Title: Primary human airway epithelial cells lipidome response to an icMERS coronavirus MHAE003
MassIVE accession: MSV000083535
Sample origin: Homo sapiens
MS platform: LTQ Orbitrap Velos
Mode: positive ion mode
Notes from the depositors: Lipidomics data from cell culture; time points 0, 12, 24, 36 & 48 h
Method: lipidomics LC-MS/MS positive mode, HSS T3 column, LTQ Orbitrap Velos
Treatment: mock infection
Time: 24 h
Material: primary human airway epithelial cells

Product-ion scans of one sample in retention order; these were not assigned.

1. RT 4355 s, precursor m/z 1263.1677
**large [over 50%]** 577.887 1245.786
**medium [10 to 50%]** 346.686 604.058 624.988 714.780 745.907 790.825 837.657 979.080 986.229 1057.753 1092.036 1104.427 1136.409 1149.894 1205.539 1233.424

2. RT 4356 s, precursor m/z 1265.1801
**large [over 50%]** 704.835 1247.646
**medium [10 to 50%]** 427.433 446.427 487.456 636.672 652.760 681.002 691.196 869.126 1105.489 1147.005 1151.380 1165.639 1203.318 1204.879 1205.495 1235.536

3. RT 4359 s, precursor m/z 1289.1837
**large [over 50%]** 587.822 686.268 725.558 1105.495 1155.589 1229.823 1243.881 1271.629 1272.730
**medium [10 to 50%]** 386.371 624.238 702.752 1049.254 1135.479 1156.397 1213.413 1236.512 1259.267

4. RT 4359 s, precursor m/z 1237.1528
**large [over 50%]** 1219.579
**medium [10 to 50%]** 868.886 995.401 1007.036 1063.500 1105.614 1133.240 1177.373
**small [up to 10%]** 406.487 599.580 727.008 869.815 903.075 921.151 1067.483 1079.535 1135.323 1224.744

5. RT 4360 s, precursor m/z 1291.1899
**large [over 50%]** 1233.279 1273.116 1273.980
**medium [10 to 50%]** 408.361 587.875 610.806 653.247 673.043 680.912 688.894 694.054 704.889 730.710 743.991 745.067 969.275 1039.895 1091.408

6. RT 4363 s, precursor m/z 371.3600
**large [over 50%]** 148.162 163.207 190.244 216.222 260.309 329.150
**medium [10 to 50%]** 135.100 175.171 177.204 206.222 220.261 235.294 262.312 353.379

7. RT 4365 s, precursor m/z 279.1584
**large [over 50%]** 205.138
**medium [10 to 50%]** 149.075 205.807
**small [up to 10%]** 204.050

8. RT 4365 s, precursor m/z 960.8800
**large [over 50%]** 660.848 661.820 944.165
**medium [10 to 50%]** 575.709 576.721 577.727 603.786 604.769 605.771 631.807 632.814 633.816 659.880 687.876 688.881 689.880 943.203
**small [up to 10%]** 926.182

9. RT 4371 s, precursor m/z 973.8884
**large [over 50%]** 956.342 957.299
**medium [10 to 50%]** 674.864 689.042 914.269 938.254 939.345 955.311
**small [up to 10%]** 673.883 873.625 911.408 915.215 916.188 918.302 937.340 941.604 942.409 943.570

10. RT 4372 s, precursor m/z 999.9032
**large [over 50%]** 953.324 982.143
**medium [10 to 50%]** 940.216 944.211 983.176 984.084
**small [up to 10%]** 646.254 647.975 676.909 729.874 746.813 914.875 941.255 954.286 964.283 968.250 969.754 984.912

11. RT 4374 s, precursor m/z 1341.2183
**large [over 50%]** 737.968 765.037
**medium [10 to 50%]** 610.836 711.940 731.167 736.997 738.858 740.952 750.942 754.941 792.349 1068.379 1209.366 1215.236 1254.042 1278.487 1323.000 1323.775

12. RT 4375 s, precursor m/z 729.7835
**large [over 50%]** 711.998
**medium [10 to 50%]** 390.449 391.419 533.805 589.780 712.870
**small [up to 10%]** 435.672 449.674 463.692 505.842 519.757 561.828 603.917 617.912 645.979 659.933 673.953 711.093

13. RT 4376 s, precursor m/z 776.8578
**large [over 50%]** 760.075
**medium [10 to 50%]** 759.259
**small [up to 10%]** 409.685 652.897 718.980 733.145 741.064 742.193 758.410 761.142

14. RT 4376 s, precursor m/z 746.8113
**large [over 50%]** 184.073 746.811
**small [up to 10%]** 95.085 97.101 109.101 111.117 123.116 125.000 125.131 284.294 338.376 340.358 466.380 495.863 564.645 605.549 728.789 729.793

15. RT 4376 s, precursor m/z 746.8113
**large [over 50%]** 605.813 729.011 730.002
**medium [10 to 50%]** 184.138 564.892 710.969
**small [up to 10%]** 547.592 565.892 606.742 649.052 687.094 688.919 703.137 712.063 717.259 718.678 728.377 730.743

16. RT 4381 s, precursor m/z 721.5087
**large [over 50%]** 703.993 704.966
**medium [10 to 50%]** 184.221 329.677 526.618 565.966 590.939 592.124 595.659 609.940 634.003 661.923 662.847 663.859 677.152 685.855 703.145 712.524

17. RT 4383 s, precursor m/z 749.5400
**large [over 50%]** 272.294 300.326
**medium [10 to 50%]** 188.201 216.232 244.263 268.299 282.315 296.331 301.329 356.389 730.814
**small [up to 10%]** 184.072 240.269 254.284 273.298 328.356 352.392 731.820

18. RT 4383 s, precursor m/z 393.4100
**large [over 50%]** 375.406 376.457
**medium [10 to 50%]** 281.283
**small [up to 10%]** 83.066 112.950 149.100 149.949 165.142 277.287 280.229 282.067 306.267 316.318 319.284 320.723 335.378 336.354 349.373

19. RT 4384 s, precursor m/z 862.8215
**large [over 50%]** 184.074 231.174 274.220
**medium [10 to 50%]** 113.137 297.083 298.920 300.925 307.896 324.116 488.826 655.953 659.728 833.798

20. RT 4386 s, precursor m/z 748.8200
**large [over 50%]** 731.021 731.987
**medium [10 to 50%]** 272.326
**small [up to 10%]** 184.106 380.421 607.818 688.916 690.901 705.086 705.812

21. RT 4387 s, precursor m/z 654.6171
**large [over 50%]** 636.221 636.888 637.762
**medium [10 to 50%]** 576.691 578.599 579.792 594.601 596.754 597.777 610.144 618.889 645.231 646.129
**small [up to 10%]** 372.367 422.308 561.657 599.724 626.089

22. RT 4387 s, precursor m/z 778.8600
**large [over 50%]** 184.073
**medium [10 to 50%]** 356.386
**small [up to 10%]** 97.101 124.111 171.112 185.076 300.329 301.333 308.146 354.372 357.390 371.368 394.822 473.812 511.746 596.302 722.380 771.329

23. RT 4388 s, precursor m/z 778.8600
**large [over 50%]** 762.094
**medium [10 to 50%]** 743.860 761.196
**small [up to 10%]** 456.752 478.982 522.805 578.850 621.782 637.943 654.760 655.820 667.252 720.858 732.051 734.995 735.832 759.988 763.062

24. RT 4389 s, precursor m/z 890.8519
**large [over 50%]** 874.186
**medium [10 to 50%]** 563.725 591.789 605.813 617.794 855.608 856.306 872.371 873.175
**small [up to 10%]** 589.785 590.855 595.960 604.881 622.935 815.374 828.138 838.180 844.779

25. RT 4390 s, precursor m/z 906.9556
**large [over 50%]** 605.719 607.878 889.108
**medium [10 to 50%]** 521.565 577.780 579.727 633.801 635.836 661.805 663.903 842.165 846.870 854.188 856.081 872.257 888.128 890.088
**small [up to 10%]** 824.231

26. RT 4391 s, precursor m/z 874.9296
**large [over 50%]** 840.145
**medium [10 to 50%]** 575.697 857.173 858.142
**small [up to 10%]** 564.781 577.794 590.837 601.766 603.808 606.859 618.840 638.916 689.971 801.210 822.156 839.086 841.088 856.216

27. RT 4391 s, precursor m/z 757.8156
**large [over 50%]** 740.030
**medium [10 to 50%]** 547.850 603.936 617.872 673.913
**small [up to 10%]** 281.199 491.842 503.360 505.703 533.844 561.900 575.921 589.819 631.919 645.958 688.051 702.063 740.981

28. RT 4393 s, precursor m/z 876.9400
**large [over 50%]** 577.751 842.191 860.143
**medium [10 to 50%]** 603.730 824.132 859.256
**small [up to 10%]** 551.793 565.814 566.794 575.758 576.860 579.791 605.746 607.813 620.847 803.291 816.461 858.306

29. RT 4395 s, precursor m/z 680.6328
**large [over 50%]** 356.388 357.391
**medium [10 to 50%]** 296.330 338.378 339.382 344.354 352.393 353.397 358.396 366.409 367.412 492.547 661.741
**small [up to 10%]** 282.316 520.576 548.612 590.658 662.743

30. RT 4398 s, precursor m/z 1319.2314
**large [over 50%]** 1048.666 1258.575 1288.591 1301.696 1302.722
**medium [10 to 50%]** 528.695 643.777 715.035 759.776 806.712 1008.223 1075.408 1194.498 1209.826 1244.577 1246.819 1252.249 1262.754

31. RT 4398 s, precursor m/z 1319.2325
**large [over 50%]** 1301.689
**medium [10 to 50%]** 694.828 702.799 708.772 734.766 740.888 935.211 995.406 1230.623 1256.902 1284.697 1300.462 1310.008
**small [up to 10%]** 714.799 900.028 1209.898 1232.679 1260.168

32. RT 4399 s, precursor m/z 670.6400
**large [over 50%]** 371.453 553.821 652.786
**medium [10 to 50%]** 414.353 482.576 483.533 525.830 539.874 552.907 612.637 651.871 653.632 654.401
**small [up to 10%]** 554.747 558.849 610.254 622.893 635.311

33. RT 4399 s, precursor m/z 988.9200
**large [over 50%]** 688.854 689.836
**medium [10 to 50%]** 603.738 604.753 605.727 632.807 660.827 661.812 687.854 716.906 971.201 972.148
**small [up to 10%]** 575.706 576.694 633.803 659.840 715.904 717.871

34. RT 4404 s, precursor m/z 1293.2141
**large [over 50%]** 681.063 707.924 731.950 788.952 927.211 969.130 977.724 1040.148 1163.481 1229.610 1232.394 1258.857 1274.662 1275.765 1276.598
**medium [10 to 50%]** 820.299 1231.753 1238.290

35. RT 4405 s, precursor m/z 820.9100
**large [over 50%]** 820.913
**medium [10 to 50%]** 507.570 535.601 562.629 563.632 564.636 591.664 801.899 802.902
**small [up to 10%]** 296.331 297.335 506.566 508.572 534.598 536.604 567.628 590.660 592.667

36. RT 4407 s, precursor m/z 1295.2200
**large [over 50%]** 736.695 1043.126 1276.573 1277.590
**medium [10 to 50%]** 662.350 666.763 668.697 694.791 734.892 772.932 957.106 1044.280 1163.471 1216.706 1234.612 1242.633 1265.459 1278.418

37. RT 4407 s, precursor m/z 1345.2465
**large [over 50%]** 1328.718
**medium [10 to 50%]** 601.984 639.196 664.877 685.791 757.939 759.270 764.906 780.890 786.026 1090.201 1122.597 1126.800 1231.552 1254.471 1297.824 1304.760 1327.617

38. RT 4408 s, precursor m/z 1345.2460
**large [over 50%]** 1217.667 1286.073 1326.709 1327.704 1328.573
**medium [10 to 50%]** 489.557 527.646 666.609 740.974 784.977 787.063 842.559 1067.414 1160.628 1240.685 1287.665 1300.089 1309.372

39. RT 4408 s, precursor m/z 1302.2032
**large [over 50%]** 636.917 637.941 664.937 665.979
**medium [10 to 50%]** 638.944 666.978
**small [up to 10%]** 618.847 620.113 640.287 648.083 668.431 1133.390 1284.627

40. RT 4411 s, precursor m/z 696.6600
**large [over 50%]** 678.900 679.876
**medium [10 to 50%]** 520.861 521.912 537.798 606.992 638.753 650.988 660.789 661.681 678.200
**small [up to 10%]** 359.674 469.563 523.667 551.872 553.590 620.706 641.981

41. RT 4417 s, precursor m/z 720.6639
**large [over 50%]** 184.073
**medium [10 to 50%]** 369.350
**small [up to 10%]** 106.921 110.026 117.000 132.028 156.828 181.213 318.000 391.393 581.049 604.375 657.815 688.249

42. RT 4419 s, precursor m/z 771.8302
**large [over 50%]** 754.016
**small [up to 10%]** 393.668 463.762 477.792 505.827 547.771 561.846 589.873 603.803 630.831 631.946 645.905 660.016 673.919 687.981 701.990 715.995 754.812

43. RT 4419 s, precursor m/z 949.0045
**large [over 50%]** 649.870 675.889 677.918
**medium [10 to 50%]** 549.733 551.791 563.770 577.756 605.839 647.884 661.876 689.900 703.917 914.049 930.470 931.286 932.233
**small [up to 10%]** 884.331 896.301

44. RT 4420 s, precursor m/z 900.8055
**large [over 50%]** 664.934
**medium [10 to 50%]** 883.194
**small [up to 10%]** 601.771 603.758 665.635 842.110 843.220 864.312 865.204 882.214 884.208

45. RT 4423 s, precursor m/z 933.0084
**large [over 50%]** 898.218 915.331 916.225
**medium [10 to 50%]** 880.199
**small [up to 10%]** 577.763 631.846 633.815 635.356 659.843 857.058 858.112 872.353 873.113 877.138 878.193 888.248 897.177 914.343

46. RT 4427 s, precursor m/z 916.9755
**large [over 50%]** 882.175
**medium [10 to 50%]** 864.187 899.254 900.226
**small [up to 10%]** 538.767 592.966 594.864 650.950 824.285 843.232 857.078 859.066 880.628 883.185 898.410

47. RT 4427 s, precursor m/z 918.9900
**large [over 50%]** 918.996
**small [up to 10%]** 95.001 119.874 137.131 208.045 216.939 250.781 267.269 268.270 323.331 324.333 342.057 575.353 619.198 837.048

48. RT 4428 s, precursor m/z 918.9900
**large [over 50%]** 884.249 902.238
**medium [10 to 50%]** 901.446
**small [up to 10%]** 537.828 563.811 591.916 594.980 595.976 617.914 619.764 646.059 647.935 652.137 667.591 866.229 883.627 885.314 900.617

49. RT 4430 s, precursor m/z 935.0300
**large [over 50%]** 917.263
**medium [10 to 50%]** 899.304 900.289
**small [up to 10%]** 821.936 880.106 882.234 898.252 916.360 918.199

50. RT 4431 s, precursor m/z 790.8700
**large [over 50%]** 592.903 605.744 773.085 774.053
**medium [10 to 50%]** 534.849 772.264
**small [up to 10%]** 184.075 535.794 591.644 730.235 731.155

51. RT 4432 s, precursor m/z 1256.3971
**large [over 50%]** 1197.683 1239.697
**medium [10 to 50%]** 351.237 652.736 775.899 793.118 979.579 1044.989 1101.555 1119.320 1141.372 1179.750 1181.488 1199.803 1201.680 1214.460 1216.179 1240.359

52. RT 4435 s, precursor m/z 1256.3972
**large [over 50%]** 1196.464 1238.573
**medium [10 to 50%]** 650.207 654.003 694.842 695.918 924.411 958.036 1066.429 1108.532 1124.447 1140.547 1180.730 1182.574 1200.175 1213.866 1220.550 1239.639

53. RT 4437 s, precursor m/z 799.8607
**large [over 50%]** 782.019
**medium [10 to 50%]** 547.640 667.945 669.067 716.006
**small [up to 10%]** 463.660 491.750 505.707 561.768 589.951 603.859 631.945 645.853 674.087 687.894 701.954 739.948 782.784

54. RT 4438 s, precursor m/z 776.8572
**large [over 50%]** 776.858
**medium [10 to 50%]** 272.295 300.326
**small [up to 10%]** 97.101 111.117 184.073 216.232 254.285 268.299 282.315 296.330 328.357 338.375 356.387 758.849

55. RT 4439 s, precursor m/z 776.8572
**large [over 50%]** 760.061
**medium [10 to 50%]** 759.098
**small [up to 10%]** 741.020 761.037

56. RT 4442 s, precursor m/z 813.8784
**large [over 50%]** 796.110
**medium [10 to 50%]** 184.090 575.872 645.969 659.971 673.944 688.055 702.023 730.050 744.055
**small [up to 10%]** 519.750 547.786 561.828 589.924 617.863 715.967 755.959 758.105

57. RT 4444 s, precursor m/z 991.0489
**large [over 50%]** 690.995 691.906 973.221
**medium [10 to 50%]** 578.706 579.846 603.847 604.862 605.863 690.102 718.094 719.005 719.981 908.414 926.256 928.497 935.129 956.178 974.372

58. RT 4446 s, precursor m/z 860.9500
**large [over 50%]** 843.264 844.200
**small [up to 10%]** 520.870 521.847 538.850 548.927 549.805 576.829 577.973 579.817 590.950 604.879 608.740 650.960 675.808 801.122 803.051 842.293

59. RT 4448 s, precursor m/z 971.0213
**large [over 50%]** 95.086 97.101 109.101 123.117 953.010
**medium [10 to 50%]** 96.003 111.117 232.913 246.292 253.263 708.530

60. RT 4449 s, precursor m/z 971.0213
**large [over 50%]** 953.293 954.313
**medium [10 to 50%]** 915.226 935.210 936.352 952.324
**small [up to 10%]** 688.028 713.794 719.321 897.060 911.028 912.131 913.266 914.274 928.352 934.266 941.360 943.092

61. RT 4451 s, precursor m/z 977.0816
**large [over 50%]** 959.336
**medium [10 to 50%]** 941.282
**small [up to 10%]** 577.688 591.790 605.842 675.825 677.881 689.984 691.860 703.903 706.000 717.924 732.062 924.355 942.343 958.719 960.187

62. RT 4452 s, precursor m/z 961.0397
**large [over 50%]** 926.215 944.226
**medium [10 to 50%]** 943.405
**small [up to 10%]** 661.831 873.081 876.012 898.033 899.261 900.328 901.474 905.297 908.202 924.594 925.463 927.119 929.347 942.277 945.330

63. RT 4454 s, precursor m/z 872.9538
**large [over 50%]** 636.911 855.197 856.168
**medium [10 to 50%]** 687.924 775.062 815.089 817.149 838.258
**small [up to 10%]** 184.115 573.641 575.833 592.820 789.146 813.083 816.124 831.062 837.219 854.336

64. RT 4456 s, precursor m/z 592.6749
**large [over 50%]** 592.675
**medium [10 to 50%]** 591.664
**small [up to 10%]** 592.343 592.385 592.429 592.472 592.514 592.825 592.864 592.907 592.953

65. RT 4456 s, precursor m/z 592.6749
**large [over 50%]** 592.916
**medium [10 to 50%]** 591.953

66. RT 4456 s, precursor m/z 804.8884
**large [over 50%]** 804.890
**medium [10 to 50%]** 296.331 300.326
**small [up to 10%]** 244.263 268.300 272.295 282.315 324.362 328.358 356.388 786.879

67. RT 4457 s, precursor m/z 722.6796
**large [over 50%]** 705.783
**medium [10 to 50%]** 370.387 662.605 704.958
**small [up to 10%]** 577.064 596.774 605.459 633.001 644.841 646.848 650.908 661.161 663.399 664.044 664.823 666.127 679.791 703.922

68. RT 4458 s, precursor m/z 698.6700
**large [over 50%]** 581.984 680.848 681.735
**medium [10 to 50%]** 364.403 369.399 552.788 553.795 567.083 567.855 580.955 622.755 638.621 640.722 653.904 662.931 663.867 680.060
**small [up to 10%]** 324.367

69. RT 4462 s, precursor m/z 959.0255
**large [over 50%]** 924.280
**medium [10 to 50%]** 940.416 941.254 942.248
**small [up to 10%]** 538.794 631.962 859.027 866.417 885.328 898.980 900.477 901.212 906.245 913.299 915.090 922.421 923.341 925.156

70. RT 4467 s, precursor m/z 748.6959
**large [over 50%]** 184.073
**medium [10 to 50%]** 185.075 300.327
**small [up to 10%]** 95.086 99.028 173.065 236.974 269.789 366.785 395.989 436.678 441.177 500.084 557.613 603.631 641.402

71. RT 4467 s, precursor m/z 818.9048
**large [over 50%]** 818.904
**medium [10 to 50%]** 184.073
**small [up to 10%]** 156.138 185.076 258.278 282.315 286.309 296.332 300.326 328.357 356.389 506.567 534.595 562.628 590.660 800.897

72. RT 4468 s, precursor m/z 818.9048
**large [over 50%]** 801.182 802.142
**medium [10 to 50%]** 633.964
**small [up to 10%]** 562.906 759.166 800.018

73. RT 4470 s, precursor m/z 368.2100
**large [over 50%]** 132.138
**small [up to 10%]** 97.101 109.101 159.117

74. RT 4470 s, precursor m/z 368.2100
**large [over 50%]** 132.170
**medium [10 to 50%]** 332.411
**small [up to 10%]** 111.100 123.165 124.140 137.073 151.125 163.126 184.217 191.188 193.247 267.224 282.334 294.362 296.330
